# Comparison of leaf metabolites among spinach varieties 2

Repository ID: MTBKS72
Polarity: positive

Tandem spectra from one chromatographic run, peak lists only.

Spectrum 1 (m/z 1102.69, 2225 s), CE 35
339.23: 56
372.25: 36
391.18: 27
485.36: 172
486.28: 150
487.30: 25
504.26: 35
598.23: 28
599.36: 24
607.36: 79
608.38: 29
647.29: 241
648.31: 147
665.30: 999
666.37: 401
745.41: 45
875.40: 25
891.54: 56
892.48: 83
893.38: 30
970.39: 38
971.43: 35
988.52: 29
989.50: 26
1043.38: 135
1044.41: 94
1083.57: 210
1084.72: 226

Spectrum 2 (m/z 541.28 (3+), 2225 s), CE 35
456.32: 13
482.14: 12
491.53: 98
498.17: 39
509.78: 68
525.75: 50
529.10: 13
582.90: 26
626.36: 16
680.19: 49
736.76: 999
737.49: 56

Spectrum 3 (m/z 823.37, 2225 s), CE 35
317.06: 77
337.16: 68
350.87: 123
396.56: 230
451.75: 126
479.33: 142
523.32: 53
526.50: 84
548.42: 243
549.41: 123
553.84: 699
583.14: 62
596.35: 97
669.56: 84
682.64: 85
683.86: 199
685.48: 60
703.09: 159
730.27: 101
734.57: 242
759.24: 84
760.38: 60
777.36: 206
787.36: 70
801.66: 80
805.57: 167
813.52: 999
815.36: 61

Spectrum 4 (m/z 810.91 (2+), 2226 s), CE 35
308.17: 20
439.30: 15
456.27: 18
538.36: 19
666.08: 108
667.02: 17
671.31: 14
680.18: 521
722.60: 110
723.53: 26
727.68: 53
728.46: 18
736.57: 999
737.54: 80
788.17: 164
789.11: 21
793.28: 74
794.18: 36
801.72: 50
994.36: 37
1065.44: 57
1066.49: 36
1164.58: 154
1165.56: 92
1166.62: 22
1221.64: 77
1222.68: 37
1358.76: 13

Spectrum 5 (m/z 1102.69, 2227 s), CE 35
339.31: 57
372.24: 37
391.21: 45
485.31: 235
486.26: 202
504.31: 41
505.34: 37
599.29: 30
607.31: 95
608.35: 51
632.30: 31
647.33: 264
648.32: 175
665.32: 999
666.31: 621
712.53: 31
746.34: 38
891.31: 43
892.38: 132
893.40: 37
970.49: 32
971.43: 55
988.41: 50
989.48: 52
1043.41: 83
1044.46: 135
1083.62: 138
1084.71: 327

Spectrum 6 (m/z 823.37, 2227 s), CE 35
307.05: 118
396.29: 174
421.41: 165
504.55: 82
549.00: 248
553.36: 381
554.13: 283
559.92: 168
582.15: 270
587.25: 174
611.71: 243
656.97: 72
660.56: 95
682.59: 554
683.25: 74
683.99: 602
691.54: 326
701.34: 95
713.84: 149
727.97: 197
746.78: 99
777.33: 642
779.28: 221
790.36: 218
799.61: 85
805.32: 340
813.34: 999
814.14: 447

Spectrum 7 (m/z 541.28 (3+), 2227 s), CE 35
456.26: 13
482.31: 14
491.74: 134
498.00: 47
509.89: 94
526.00: 54
529.58: 27
533.72: 11
582.86: 22
626.38: 15
680.48: 62
736.80: 999
737.45: 110
1222.53: 10

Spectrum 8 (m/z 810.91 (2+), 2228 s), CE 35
308.29: 24
439.17: 18
456.27: 19
538.26: 19
626.28: 15
666.08: 109
666.93: 16
679.84: 258
680.58: 292
722.68: 119
723.51: 15
727.71: 26
728.66: 21
736.62: 999
737.45: 113
788.07: 167
788.83: 46
793.31: 100
794.01: 26
801.88: 40
994.44: 37
995.51: 21
1065.53: 72
1066.60: 39
1164.56: 169
1165.52: 77
1221.53: 73
1222.64: 41

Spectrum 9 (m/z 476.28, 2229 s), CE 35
335.29: 999
458.24: 34

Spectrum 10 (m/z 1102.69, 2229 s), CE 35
339.16: 75
372.17: 37
485.36: 214
486.27: 167
487.37: 29
504.37: 41
514.30: 22
598.50: 34
607.32: 114
608.48: 29
619.59: 21
632.33: 34
647.34: 271
648.43: 127
665.28: 999
666.36: 412
745.23: 30
834.29: 32
891.38: 82
892.34: 120
893.40: 24
970.48: 40
971.61: 41
988.44: 31
1043.42: 144
1044.50: 123
1083.58: 224
1084.67: 234

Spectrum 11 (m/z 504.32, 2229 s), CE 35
173.34: 36
184.25: 66
215.24: 144
233.23: 331
235.18: 43
263.20: 26
269.26: 42
277.33: 21
287.32: 42
291.26: 29
297.28: 32
299.48: 21
305.18: 32
307.39: 174
315.46: 23
321.01: 26
323.33: 45
325.11: 999
329.10: 43
341.22: 235
349.32: 23
359.28: 173
377.34: 513
395.24: 395
451.23: 21
469.12: 645
469.83: 54
486.63: 702

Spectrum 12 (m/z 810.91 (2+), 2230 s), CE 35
308.23: 63
456.20: 33
538.32: 36
666.07: 221
666.94: 28
671.52: 30
680.04: 923
680.83: 86
722.41: 190
723.16: 136
727.75: 93
736.38: 999
737.02: 858
764.16: 32
788.16: 280
792.70: 49
793.48: 175
801.83: 83
994.43: 50
995.56: 39
1065.51: 147
1066.47: 70
1164.58: 295
1165.62: 177
1166.56: 44
1221.56: 114
1222.57: 83
1223.46: 24

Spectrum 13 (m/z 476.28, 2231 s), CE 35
335.24: 999
458.29: 36

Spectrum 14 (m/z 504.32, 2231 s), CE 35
145.09: 16
184.23: 34
215.33: 89
231.23: 18
233.28: 281
245.24: 26
267.40: 26
275.29: 21
283.22: 16
289.52: 18
293.20: 30
295.32: 45
306.66: 34
307.35: 197
311.23: 32
317.29: 24
323.19: 46
324.74: 124
325.36: 999
329.35: 44
341.27: 170
359.28: 302
377.30: 591
395.21: 416
433.10: 23
469.15: 727
486.36: 212
487.07: 216

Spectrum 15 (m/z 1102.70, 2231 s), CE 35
339.33: 77
372.28: 38
485.33: 186
486.33: 271
487.32: 85
504.26: 42
505.19: 36
514.48: 37
599.51: 60
607.29: 96
608.39: 103
633.35: 57
647.36: 255
648.32: 279
665.32: 838
666.32: 999
835.42: 41
860.38: 40
876.36: 54
891.65: 61
892.47: 95
893.37: 74
971.47: 77
989.21: 64
1043.67: 91
1044.42: 235
1084.01: 186
1084.65: 449

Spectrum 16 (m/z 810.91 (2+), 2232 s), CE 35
308.22: 18
439.27: 19
538.34: 24
665.92: 92
666.65: 42
679.75: 254
680.37: 239
681.00: 62
722.47: 48
723.09: 42
727.70: 39
728.37: 23
736.57: 999
737.47: 120
788.12: 160
788.89: 44
793.18: 79
793.91: 32
801.82: 25
994.40: 34
995.37: 17
1065.47: 83
1066.44: 40
1164.62: 159
1165.61: 82
1166.69: 26
1221.62: 64
1222.60: 44

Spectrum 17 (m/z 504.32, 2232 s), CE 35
184.18: 126
215.13: 159
225.39: 50
233.23: 335
237.43: 38
249.29: 36
258.89: 34
263.36: 33
285.25: 36
287.04: 45
293.27: 39
299.25: 59
305.11: 50
307.32: 190
313.27: 42
323.34: 134
324.58: 96
325.22: 928
329.18: 34
341.34: 262
358.68: 60
359.28: 500
377.24: 770
395.18: 908
468.54: 124
469.24: 999
486.34: 423
486.99: 268

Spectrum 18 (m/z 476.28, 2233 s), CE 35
335.30: 999
458.25: 36

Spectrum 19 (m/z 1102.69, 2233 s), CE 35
339.15: 67
357.36: 42
372.08: 32
485.32: 194
486.25: 165
504.34: 53
514.29: 27
536.39: 29
598.32: 28
607.29: 63
608.26: 31
632.38: 25
647.29: 281
648.36: 128
665.26: 999
666.27: 354
745.26: 28
834.43: 37
891.33: 54
892.35: 101
970.45: 55
971.54: 41
988.36: 28
1043.48: 150
1044.58: 75
1074.63: 25
1083.56: 197
1084.61: 216

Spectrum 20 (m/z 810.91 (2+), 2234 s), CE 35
308.24: 21
438.81: 21
456.19: 17
538.38: 20
609.42: 16
666.15: 142
671.19: 16
680.07: 554
680.92: 44
722.69: 151
723.55: 24
727.97: 32
736.58: 999
737.55: 98
787.90: 123
788.64: 110
793.17: 75
794.10: 30
801.57: 25
802.22: 30
994.44: 59
1065.48: 95
1066.64: 45
1164.56: 167
1165.52: 108
1166.55: 19
1221.51: 77
1222.65: 40

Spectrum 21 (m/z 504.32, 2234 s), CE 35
184.14: 133
201.16: 41
215.27: 168
227.27: 47
233.29: 303
235.12: 29
263.35: 35
275.38: 46
277.35: 43
281.15: 34
287.30: 57
293.42: 46
305.20: 31
307.23: 105
313.36: 48
317.40: 49
323.19: 34
325.35: 940
329.14: 56
339.15: 31
341.28: 305
359.33: 574
377.20: 955
395.26: 824
468.65: 77
469.29: 999
486.33: 577
487.06: 175

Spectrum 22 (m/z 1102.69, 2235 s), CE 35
339.20: 83
372.32: 30
391.40: 43
485.28: 213
486.22: 179
487.25: 39
504.30: 41
514.40: 30
607.34: 105
608.33: 46
632.25: 32
647.29: 290
648.35: 219
665.25: 999
666.33: 666
746.42: 35
834.22: 30
891.47: 57
892.40: 136
893.40: 79
970.71: 43
971.62: 61
989.58: 29
1043.40: 78
1044.45: 172
1074.69: 42
1083.74: 210
1084.73: 373

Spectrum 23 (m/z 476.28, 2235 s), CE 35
335.38: 999
458.24: 43

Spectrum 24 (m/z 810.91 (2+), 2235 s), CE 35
308.22: 28
421.39: 15
439.20: 28
456.39: 15
666.11: 146
680.11: 493
680.98: 30
722.63: 126
723.56: 15
727.78: 52
736.60: 999
737.46: 82
780.47: 14
788.12: 160
789.02: 24
793.14: 82
794.16: 22
801.80: 33
994.49: 23
995.55: 14
1065.53: 67
1066.56: 40
1164.57: 148
1165.59: 82
1166.64: 21
1221.64: 63
1222.70: 37
1223.65: 13

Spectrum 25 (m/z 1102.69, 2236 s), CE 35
339.20: 76
357.27: 35
372.20: 34
391.36: 32
485.35: 243
486.28: 197
487.36: 48
504.36: 46
514.44: 42
607.42: 103
608.38: 64
647.30: 331
648.42: 203
665.38: 999
666.43: 566
746.36: 31
891.45: 88
892.43: 121
893.49: 63
970.39: 57
971.49: 58
988.45: 32
989.44: 38
1043.41: 129
1044.42: 138
1074.58: 33
1083.60: 155
1084.61: 311

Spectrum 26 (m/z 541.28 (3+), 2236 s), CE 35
405.23: 17
453.85: 15
456.23: 20
482.35: 25
491.61: 152
497.84: 37
498.47: 21
509.93: 125
525.68: 55
526.42: 15
533.62: 11
582.92: 25
626.19: 15
627.36: 11
680.27: 58
736.80: 999
737.45: 145
808.43: 12
1222.65: 16

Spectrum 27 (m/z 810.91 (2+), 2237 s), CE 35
308.26: 21
421.16: 13
456.36: 25
538.34: 27
611.66: 15
666.05: 151
679.87: 328
680.50: 258
722.35: 101
723.13: 60
727.67: 48
728.72: 14
736.54: 999
737.42: 117
787.86: 135
788.65: 106
793.13: 90
794.14: 60
801.84: 50
994.38: 34
995.28: 18
1065.49: 91
1066.46: 41
1164.47: 164
1165.52: 120
1166.56: 20
1221.61: 67
1222.67: 48

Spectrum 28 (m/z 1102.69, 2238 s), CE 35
339.23: 69
391.26: 41
485.39: 174
486.28: 116
487.31: 46
504.23: 55
514.28: 32
598.43: 37
599.49: 36
607.31: 92
608.38: 60
637.40: 29
647.37: 251
648.27: 154
665.29: 999
666.33: 680
834.36: 52
891.39: 69
892.38: 101
893.40: 64
970.70: 62
971.65: 65
988.48: 28
989.41: 43
1043.43: 91
1044.50: 192
1083.56: 162
1084.56: 320

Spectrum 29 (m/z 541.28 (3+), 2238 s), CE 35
482.24: 29
484.00: 10
491.54: 139
498.06: 50
509.95: 64
525.09: 14
525.99: 34
529.64: 12
583.04: 22
626.33: 10
680.22: 56
736.75: 999
737.45: 96
738.20: 14

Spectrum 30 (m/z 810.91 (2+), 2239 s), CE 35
290.27: 20
308.26: 50
456.21: 43
538.19: 25
555.34: 29
666.15: 171
680.03: 654
680.95: 108
722.35: 121
722.99: 158
727.83: 99
736.41: 999
737.01: 766
780.35: 30
788.11: 252
789.05: 72
792.73: 28
793.59: 126
801.76: 74
994.48: 78
995.56: 27
1065.48: 98
1066.53: 56
1164.60: 259
1165.55: 170
1221.59: 126
1222.59: 83
1223.71: 18

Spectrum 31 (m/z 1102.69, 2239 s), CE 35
339.29: 58
391.32: 40
485.43: 201
486.44: 136
504.38: 39
514.36: 26
536.19: 35
598.36: 28
607.42: 94
608.46: 47
619.37: 25
632.34: 39
647.33: 256
648.28: 155
665.33: 999
666.32: 425
834.39: 33
873.45: 30
891.29: 49
892.38: 124
893.45: 45
970.41: 36
971.49: 41
988.45: 34
1043.55: 135
1044.58: 110
1083.60: 222
1084.70: 290

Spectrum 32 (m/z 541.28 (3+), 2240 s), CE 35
482.15: 18
491.58: 117
498.05: 31
509.87: 75
525.28: 19
525.90: 65
529.37: 11
582.64: 14
583.34: 12
680.28: 38
736.80: 999
1066.53: 11

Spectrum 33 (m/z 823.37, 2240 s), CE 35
359.47: 65
380.32: 53
398.44: 63
458.01: 60
480.44: 60
513.23: 134
514.52: 70
553.83: 170
554.55: 107
583.67: 108
664.49: 62
668.97: 280
669.78: 222
701.16: 93
707.96: 88
726.53: 123
727.19: 64
731.21: 56
734.61: 71
740.09: 99
777.24: 70
783.12: 60
805.20: 293
806.04: 49
810.84: 263
811.53: 124
813.65: 999
814.43: 114

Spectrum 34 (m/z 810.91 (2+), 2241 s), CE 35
308.24: 17
439.32: 17
456.40: 27
666.10: 152
667.04: 31
679.83: 291
680.49: 342
682.56: 18
722.39: 55
723.06: 83
727.70: 35
728.50: 22
736.59: 999
737.45: 96
780.40: 17
788.12: 172
789.03: 23
793.17: 69
793.91: 41
801.69: 58
994.54: 56
995.61: 21
1065.46: 110
1066.40: 59
1164.54: 168
1165.58: 115
1221.64: 57
1222.67: 47

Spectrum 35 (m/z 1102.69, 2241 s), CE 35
339.24: 61
391.31: 31
485.33: 181
486.28: 125
504.24: 54
514.45: 36
536.26: 31
598.29: 51
607.31: 66
608.36: 38
632.34: 35
637.21: 32
647.28: 272
648.28: 174
665.28: 999
666.32: 501
746.31: 31
891.41: 42
892.40: 101
893.43: 30
970.40: 40
971.50: 55
989.57: 40
1043.43: 158
1044.41: 138
1074.56: 37
1083.57: 205
1084.58: 237

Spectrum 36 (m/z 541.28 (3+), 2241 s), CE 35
456.31: 11
475.14: 13
482.22: 12
483.98: 20
491.56: 103
497.75: 21
498.40: 23
509.95: 75
525.84: 66
533.80: 15
583.40: 11
626.28: 13
680.19: 47
736.77: 999
737.44: 65
1222.63: 14

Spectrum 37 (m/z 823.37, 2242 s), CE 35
325.25: 66
336.35: 68
348.29: 97
469.11: 55
479.69: 52
511.32: 65
523.01: 361
532.88: 85
545.36: 98
548.47: 363
553.46: 672
554.06: 999
560.13: 173
592.11: 123
615.78: 133
647.01: 98
660.96: 115
663.39: 96
669.36: 611
683.56: 594
723.57: 60
739.91: 129
763.37: 79
778.92: 186
790.66: 85
805.21: 466
805.96: 84
814.30: 113

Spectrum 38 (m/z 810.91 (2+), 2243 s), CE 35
308.23: 18
439.31: 18
456.16: 22
538.43: 16
666.03: 127
666.90: 22
680.07: 432
680.95: 39
722.64: 93
723.55: 22
727.69: 40
736.60: 999
737.44: 96
788.14: 159
788.94: 19
793.18: 68
793.98: 66
801.70: 44
994.35: 34
995.43: 23
1065.49: 66
1066.51: 39
1067.36: 16
1164.54: 158
1165.52: 85
1166.59: 22
1221.56: 80
1222.51: 23

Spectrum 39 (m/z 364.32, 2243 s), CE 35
107.11: 13
119.17: 11
121.07: 35
135.20: 22
149.21: 31
163.11: 21
305.28: 999

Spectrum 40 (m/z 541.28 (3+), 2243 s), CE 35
456.24: 14
482.33: 16
491.54: 109
498.06: 25
509.81: 77
525.84: 75
680.08: 43
736.87: 999

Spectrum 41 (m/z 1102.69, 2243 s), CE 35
339.26: 89
340.36: 39
372.22: 35
485.32: 255
486.32: 220
504.36: 58
514.44: 37
536.32: 42
607.35: 95
608.33: 63
632.41: 39
633.25: 36
647.30: 328
648.35: 285
665.27: 999
666.25: 848
746.32: 35
834.50: 41
891.36: 63
892.47: 136
893.49: 63
971.45: 73
989.38: 63
1043.56: 99
1044.51: 259
1074.62: 49
1083.58: 117
1084.58: 455

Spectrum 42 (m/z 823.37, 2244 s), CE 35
270.08: 400
367.40: 317
370.10: 309
469.56: 216
478.43: 301
506.53: 294
531.32: 247
536.04: 263
548.30: 726
549.26: 340
554.23: 347
578.13: 219
602.26: 521
603.56: 361
659.49: 289
662.70: 235
669.67: 345
676.75: 470
677.92: 474
683.21: 856
691.86: 212
703.56: 428
726.47: 420
734.03: 627
749.10: 381
806.46: 272
813.58: 999
814.35: 286

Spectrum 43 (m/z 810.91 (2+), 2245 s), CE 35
308.23: 44
439.27: 28
456.32: 29
538.07: 34
626.33: 25
666.11: 224
680.14: 996
681.59: 24
722.65: 201
727.60: 96
728.51: 21
736.34: 999
737.04: 805
787.88: 188
788.54: 226
793.21: 123
794.00: 50
801.73: 59
994.48: 57
995.40: 28
1065.49: 117
1066.51: 65
1164.56: 270
1165.48: 152
1166.55: 36
1221.62: 117
1222.59: 81
1358.69: 27

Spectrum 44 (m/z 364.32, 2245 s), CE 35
107.04: 12
121.09: 29
135.23: 27
149.19: 27
163.18: 24
305.28: 999

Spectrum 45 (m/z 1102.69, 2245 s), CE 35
339.18: 76
340.24: 35
372.19: 37
485.29: 236
486.27: 252
487.12: 75
504.26: 57
505.25: 46
536.25: 33
598.42: 41
599.37: 48
607.28: 108
608.33: 64
633.53: 48
647.33: 313
648.31: 268
665.26: 999
666.28: 850
891.43: 69
892.53: 149
970.44: 35
971.47: 71
989.51: 73
1043.20: 64
1044.34: 257
1074.62: 33
1083.57: 140
1084.62: 431

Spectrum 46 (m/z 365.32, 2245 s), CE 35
121.17: 25
122.17: 13
135.06: 22
136.17: 11
149.05: 18
150.12: 13
163.13: 11
164.22: 15
305.34: 195
306.29: 999

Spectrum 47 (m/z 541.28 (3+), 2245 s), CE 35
456.34: 12
491.55: 117
497.69: 18
498.33: 22
509.77: 87
525.83: 83
583.33: 21
626.44: 13
680.23: 48
736.82: 999

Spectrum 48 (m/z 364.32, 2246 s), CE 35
107.12: 15
121.09: 26
135.21: 22
149.17: 26
163.17: 12
305.27: 999

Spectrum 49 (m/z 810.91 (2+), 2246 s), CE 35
308.27: 18
421.25: 21
439.22: 19
456.37: 21
538.16: 21
666.13: 156
667.00: 17
679.83: 334
680.49: 267
722.40: 85
723.21: 64
727.71: 63
728.51: 22
736.54: 999
737.54: 116
787.82: 91
788.62: 107
793.03: 61
793.90: 20
801.66: 38
994.44: 34
995.57: 19
1065.61: 60
1066.63: 23
1164.59: 152
1165.64: 66
1221.65: 62
1222.59: 40

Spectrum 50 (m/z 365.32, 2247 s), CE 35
121.14: 20
122.09: 16
135.11: 16
136.11: 18
149.10: 17
150.13: 15
164.20: 13
305.43: 231
306.29: 999

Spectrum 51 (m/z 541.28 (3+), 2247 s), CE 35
482.15: 18
491.56: 130
498.10: 29
509.90: 78
525.90: 72
583.05: 19
626.26: 10
680.28: 42
736.88: 999
